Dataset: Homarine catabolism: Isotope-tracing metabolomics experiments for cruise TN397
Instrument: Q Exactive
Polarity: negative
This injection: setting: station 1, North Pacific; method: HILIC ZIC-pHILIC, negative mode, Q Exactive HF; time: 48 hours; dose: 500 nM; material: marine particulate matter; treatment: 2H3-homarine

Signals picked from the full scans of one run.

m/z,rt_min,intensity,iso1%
232.0841,20.36,5.2e4,-
192.0774,20.36,4.9e4,-
61.0085,20.38,7.7e4,-
80.0242,20.38,6.4e4,-
190.0617,20.38,4.9e4,-
69.0163,20.39,5.1e4,-
126.0187,20.39,5.0e4,-
219.0884,20.39,4.5e4,-
218.0680,20.39,4.4e4,-
61.1154,20.41,2.5e5,-
114.0186,20.41,1.5e5,-
117.0910,20.41,5.3e4,-
96.0317,20.41,4.1e4,-
123.0554,20.42,4.6e5,7
61.0174,20.42,4.3e5,-
84.0079,20.42,1.6e5,-
61.0360,20.42,9.1e4,-
218.1046,20.42,5.4e4,-
132.0386,20.42,4.4e4,-
102.0185,20.44,4.8e4,-
227.0576,20.44,4.7e4,-
217.0726,20.44,4.6e4,-
185.0463,20.44,4.5e4,-
109.9409,20.45,6.3e4,-
191.9752,20.45,4.7e4,-
182.0564,20.48,6.0e4,-
229.0843,20.48,4.6e4,-
68.0242,20.50,6.5e4,-
139.0616,20.50,4.8e4,-
143.0705,20.50,4.1e4,-
207.9528,20.50,3.9e4,-
99.0076,20.52,4.2e4,-
112.0029,20.52,4.1e4,-
61.0086,20.53,7.4e4,-
226.8748,20.53,4.1e4,-
124.0506,20.55,4.7e5,-
117.0197,20.61,1.2e5,-
114.0550,20.61,4.5e4,-
226.0734,20.61,4.5e4,-
84.0443,20.62,6.5e4,-
93.0195,20.64,5.9e4,-
150.9586,20.64,5.9e4,-
272.9244,20.66,7.3e4,-
131.0605,20.66,4.7e4,-
218.0681,20.66,4.4e4,-
61.0270,20.67,9.0e4,-
155.0454,20.67,6.0e4,-
164.0652,20.67,4.8e4,-
124.0261,20.67,4.2e4,-
61.0173,20.69,4.5e5,-
137.9396,20.69,1.5e5,-
117.0192,20.69,1.3e5,-
230.1047,20.69,7.1e4,-
149.9619,20.69,5.0e4,-
122.0238,20.69,4.7e4,-
229.0844,20.69,4.6e4,-
220.0836,20.69,4.4e4,-
108.0273,20.69,4.4e4,-
140.0456,20.70,2.1e5,-
114.0186,20.70,2.1e5,-
94.0398,20.70,9.7e4,-
93.0276,20.70,7.6e4,-
243.0999,20.70,5.2e4,-
92.0130,20.70,5.2e4,-
217.0727,20.70,4.9e4,-
167.0455,20.70,4.0e4,-
61.0013,20.72,3.1e5,-
182.0564,20.72,6.0e4,-
102.0186,20.72,5.3e4,-
156.0406,20.74,5.0e4,-
137.0710,20.74,4.2e4,-
113.0234,20.74,4.1e4,-
61.0085,20.75,1.4e5,-
121.0397,20.77,4.4e5,-
111.0189,20.77,3.2e5,-
84.0079,20.77,1.9e5,-
204.0886,20.77,9.2e4,-
118.0037,20.77,6.7e4,-
176.0823,20.77,6.7e4,-
119.0478,20.77,5.6e4,-
185.0462,20.77,5.3e4,-
103.0291,20.77,4.7e4,-
112.0505,20.77,4.6e4,-
241.0844,20.77,4.4e4,-
124.0587,20.77,4.1e4,-
182.0466,20.77,4.0e4,-
178.0730,20.77,3.9e4,-
66.0166,20.80,6.6e4,-
207.0884,20.80,4.8e4,-
149.0825,20.80,4.1e4,-
126.0662,20.80,4.0e4,-
213.0735,20.83,1.0e5,-
167.0568,20.83,5.6e4,-
116.0243,20.85,2.5e5,-
160.0702,20.85,5.1e4,-
149.0712,20.85,4.2e4,-
117.0910,20.85,4.2e4,-
117.0197,20.86,1.1e5,-
126.0186,20.86,7.3e4,-
207.9528,20.86,4.6e4,-
227.0577,20.88,4.8e4,-
114.0550,20.89,4.2e4,-
99.0440,20.91,5.2e4,-
188.0936,20.91,4.8e4,-
109.0508,20.91,4.2e4,-
119.0478,20.91,4.1e4,-
201.0889,20.91,4.0e4,-
256.9465,20.91,3.9e4,-
131.0433,20.92,4.4e4,-
205.1595,20.92,4.4e4,-
82.9598,20.94,4.5e4,-
61.0017,20.96,2.4e5,-
149.0824,20.96,4.8e4,-
153.0661,20.97,5.1e4,-
93.0190,20.99,4.5e4,-
168.0772,21.00,5.0e4,-
99.0553,21.02,5.4e4,-
164.0569,21.02,5.0e4,-
158.0544,21.02,4.8e4,-
213.0875,21.02,4.6e4,-
178.0727,21.02,4.3e4,-
112.0586,21.02,3.9e4,-
61.0087,21.03,1.2e5,-
214.9333,21.03,5.0e4,-
243.0998,21.05,5.8e4,-
192.9719,21.05,5.5e4,-
113.0233,21.05,4.9e4,-
226.0734,21.05,4.0e4,-
192.0774,21.05,3.9e4,-
61.0018,21.08,2.4e5,-
61.0368,21.08,8.0e4,-
181.0725,21.08,4.2e4,-
99.0440,21.08,4.0e4,-
61.0174,21.10,3.4e5,-
147.0556,21.10,7.7e4,-
158.0716,21.10,7.4e4,-
135.0384,21.10,5.8e4,-
123.0382,21.10,5.7e4,-
283.2647,21.11,5.7e4,-
213.0888,21.11,5.0e4,-
205.1594,21.11,4.3e4,-
96.0444,21.13,6.9e4,-
123.0666,21.13,4.7e4,-
83.0320,21.13,4.7e4,-
102.0185,21.14,5.7e4,-
153.0661,21.14,4.7e4,-
170.0465,21.16,4.3e4,-
188.9539,21.17,7.0e4,-
127.0391,21.19,4.9e4,-
218.0680,21.20,7.2e4,-
108.0444,21.20,6.9e4,-
91.0307,21.20,4.7e4,-
112.9982,21.24,2.8e5,-
68.0242,21.24,1.6e5,-
157.0071,21.24,1.2e5,-
128.0091,21.24,1.2e5,-
283.6374,21.24,5.9e4,-
149.9618,21.24,5.8e4,-
189.0413,21.24,5.5e4,-
207.0883,21.24,5.1e4,-
93.0196,21.25,2.0e5,-
141.0006,21.25,1.3e5,-
96.0192,21.25,1.1e5,-
61.0107,21.25,5.4e4,-
211.9114,21.27,8.2e4,-
210.0592,21.28,3.0e5,-
112.0142,21.28,1.5e5,-
212.2358,21.28,7.7e4,-
103.0389,21.28,5.4e4,-
111.0302,21.28,4.9e4,-
92.0495,21.30,1.9e5,-
157.0113,21.30,8.7e4,-
158.0716,21.30,7.2e4,-
172.0509,21.30,7.0e4,-
150.9586,21.30,6.1e4,-
158.0157,21.30,5.5e4,-
61.0088,21.31,1.5e5,-
123.0302,21.31,7.8e4,-
164.0652,21.31,5.7e4,-
211.0735,21.31,5.6e4,-
158.0544,21.33,4.6e4,-
228.0697,21.34,9.0e4,-
82.9598,21.34,7.0e4,-
190.0617,21.34,5.8e4,-
114.0550,21.34,5.0e4,-
88.0392,21.34,4.6e4,-
159.0109,21.34,3.9e4,-
111.0553,21.36,4.4e5,-
140.0456,21.36,2.0e5,-
147.0304,21.36,1.2e5,-
200.0574,21.36,8.9e4,-
156.0559,21.36,8.4e4,-
122.0714,21.36,7.4e4,-
84.0443,21.36,6.9e4,-
232.0839,21.36,6.1e4,-
167.0568,21.36,6.0e4,-
220.0837,21.36,5.9e4,-
185.0463,21.36,5.5e4,-
92.0130,21.36,5.1e4,-
229.0844,21.36,4.3e4,-
213.0736,21.37,1.5e5,-
208.9496,21.37,5.7e4,-
143.0354,21.39,7.9e4,-
139.0141,21.39,4.2e4,-
93.0334,21.41,3.3e5,-
93.0447,21.41,9.1e4,-
178.0728,21.41,4.8e4,-
96.0556,21.42,2.5e5,-
61.0359,21.42,1.3e5,-
148.0620,21.42,8.3e4,-
115.0051,21.42,5.7e4,-
148.1124,21.42,5.0e4,-
205.1595,21.42,5.0e4,-
113.0233,21.42,4.7e4,-
76.9902,21.45,2.3e5,-
102.9876,21.45,5.2e4,-
69.0163,21.45,4.6e4,-
137.0347,21.47,2.7e5,-
214.0806,21.47,1.2e5,-
99.0076,21.47,5.6e4,-
83.9930,21.47,4.0e4,-
117.0195,21.48,1.1e5,-
172.0703,21.48,4.8e4,-
61.0431,21.50,6.2e4,-
181.0725,21.50,5.3e4,-
199.0735,21.50,4.7e4,-
124.0506,21.51,4.9e5,-
99.0189,21.51,4.7e5,-
159.0668,21.51,4.1e5,-
67.0289,21.51,3.0e5,-
144.0558,21.51,2.1e5,-
139.0504,21.51,2.1e5,-
104.0243,21.51,1.5e5,-
61.0021,21.51,1.5e5,-
196.0625,21.51,8.2e4,-
155.0355,21.51,7.9e4,-
169.0513,21.51,7.3e4,-
94.9631,21.51,7.2e4,-
109.0033,21.51,6.4e4,-
125.0711,21.51,6.2e4,-
180.0409,21.51,5.7e4,-
76.0028,21.53,2.4e5,-
135.0667,21.53,1.1e5,-
119.0353,21.53,9.3e4,-
218.1046,21.53,4.1e4,-
283.6374,21.53,4.0e4,-
103.0291,21.56,5.4e4,-
151.0697,21.56,4.5e4,-
143.1069,21.58,2.1e5,-
61.0094,21.58,1.6e5,-
136.0142,21.58,5.6e4,-
61.0174,21.59,4.5e5,-
115.0754,21.59,3.8e5,-
192.9720,21.59,5.0e4,-
283.2646,21.59,3.9e4,-
117.0910,21.61,4.1e4,-
135.0384,21.62,6.5e4,-
178.0728,21.62,5.5e4,-
164.0570,21.62,5.1e4,-
133.0398,21.64,2.1e5,-
107.0369,21.64,9.2e4,-
92.0260,21.64,5.7e4,-
188.0936,21.64,4.9e4,-
160.0621,21.65,1.1e5,-
61.0271,21.65,8.2e4,-
204.0886,21.65,7.6e4,-
241.0845,21.65,6.5e4,-
102.0185,21.65,5.9e4,-
168.0772,21.65,5.9e4,-
122.0713,21.65,5.7e4,-
243.1000,21.65,5.6e4,-
158.0158,21.65,4.8e4,-
103.0390,21.65,4.7e4,-
208.9497,21.65,4.6e4,-
137.0711,21.65,4.6e4,-
180.9577,21.65,4.2e4,-
189.0777,21.67,2.7e5,-
157.1226,21.67,1.7e5,-
131.0434,21.67,5.3e4,-
229.0842,21.67,5.2e4,-
96.0273,21.67,5.0e4,-
214.0805,21.68,1.1e5,-
121.0590,21.68,7.7e4,-
96.9763,21.68,7.2e4,-
80.0242,21.68,6.6e4,-
146.0463,21.68,5.4e4,-
136.0143,21.68,5.3e4,-
126.0186,21.68,5.1e4,-
98.0430,21.68,5.0e4,-
87.0076,21.70,2.4e5,-
88.0029,21.70,1.6e5,-
61.0088,21.72,1.7e5,-
113.0346,21.73,2.9e5,-
119.0241,21.73,2.9e5,-
61.0368,21.73,9.1e4,-
147.0555,21.73,7.5e4,-
112.0029,21.73,7.0e4,-
207.0883,21.73,7.0e4,-
118.0036,21.73,6.9e4,-
96.0317,21.73,6.0e4,-
156.0407,21.73,6.0e4,-
226.0734,21.73,5.1e4,-
77.0134,21.73,4.4e4,-
189.0414,21.73,4.4e4,-
192.0776,21.73,4.4e4,-
89.0134,21.75,2.5e5,-
190.0729,21.75,1.6e5,-
117.0196,21.75,1.4e5,-
176.0823,21.75,7.0e4,-
170.0466,21.75,5.5e4,-
123.0667,21.75,4.4e4,-
177.0776,21.76,2.3e5,-
164.0822,21.76,9.6e4,-
219.0884,21.76,7.4e4,-
191.9751,21.76,6.0e4,-
163.0506,21.76,4.4e4,-
211.9119,21.78,4.8e4,-
186.0668,21.79,4.3e4,-
180.0409,21.79,4.1e4,-
283.2645,21.79,3.9e4,-
180.9574,21.81,4.4e4,-
83.0320,21.81,4.2e4,-
82.9598,21.82,7.7e4,-
205.1594,21.82,5.6e4,-
61.9981,21.84,1.2e5,-
117.0197,21.86,1.7e5,-
108.0444,21.86,7.4e4,-
230.1047,21.86,6.4e4,-
211.0735,21.86,5.7e4,-
153.0661,21.86,5.6e4,-
139.0616,21.86,4.3e4,-
121.0033,21.86,4.2e4,-
142.0401,21.87,9.3e4,-
176.0571,21.87,8.6e4,-
151.0698,21.87,4.0e4,-
116.0243,21.89,3.2e5,-
172.0622,21.89,2.1e5,-
192.0775,21.89,6.4e4,-
109.0033,21.89,6.0e4,-
96.0317,21.89,5.3e4,-
181.0726,21.89,5.2e4,-
119.0433,21.89,4.7e4,-
100.9982,21.89,4.6e4,-
213.0736,21.90,1.0e5,-
117.0447,21.90,1.0e5,-
61.0043,21.90,7.8e4,-
92.0259,21.90,5.6e4,-
103.0390,21.90,4.3e4,-
183.0671,21.92,8.3e4,-
220.0837,21.92,5.2e4,-
139.0139,21.93,4.3e4,-
136.0142,21.95,4.3e4,-
124.0394,21.96,4.5e4,-
61.0368,22.00,7.3e4,-
227.0576,22.00,5.1e4,-
180.9574,22.00,4.5e4,-
125.0710,22.01,6.2e4,-
98.0429,22.01,5.2e4,-
61.0007,22.03,4.5e5,-
61.1153,22.03,2.4e5,-
61.0271,22.03,7.5e4,-
88.0393,22.03,4.9e4,-
124.0587,22.04,5.2e4,-
211.0734,22.04,4.8e4,-
118.0400,22.06,4.9e5,-
121.0397,22.06,4.5e5,8
157.0512,22.06,4.3e5,-
98.0348,22.06,1.9e5,-
117.0197,22.06,1.3e5,-
159.0304,22.06,1.2e5,-
188.0573,22.06,1.1e5,-
146.0545,22.06,9.1e4,-
203.0571,22.06,7.5e4,-
146.0463,22.06,7.1e4,-
144.0195,22.06,6.2e4,-
229.0843,22.06,5.9e4,-
153.0297,22.06,5.8e4,-
217.0727,22.06,5.2e4,-
124.0142,22.06,5.0e4,-
188.0938,22.06,4.6e4,-
126.0663,22.06,4.5e4,-
79.0290,22.07,1.6e5,-
150.9586,22.07,6.5e4,-
84.0443,22.07,6.2e4,-
242.1049,22.07,5.3e4,-
108.0322,22.07,5.1e4,-
230.1046,22.07,5.1e4,-
61.9695,22.07,5.1e4,-
205.1594,22.07,4.9e4,-
199.0621,22.09,6.7e4,-
103.0390,22.09,5.1e4,-
181.0725,22.09,4.4e4,-
143.0705,22.10,4.3e4,-
134.0714,22.14,1.5e5,-
160.0702,22.14,4.1e4,-
153.0661,22.14,4.0e4,-
114.0186,22.15,2.0e5,-
117.0197,22.15,1.6e5,-
61.1153,22.15,1.5e5,-
185.0463,22.15,5.8e4,-
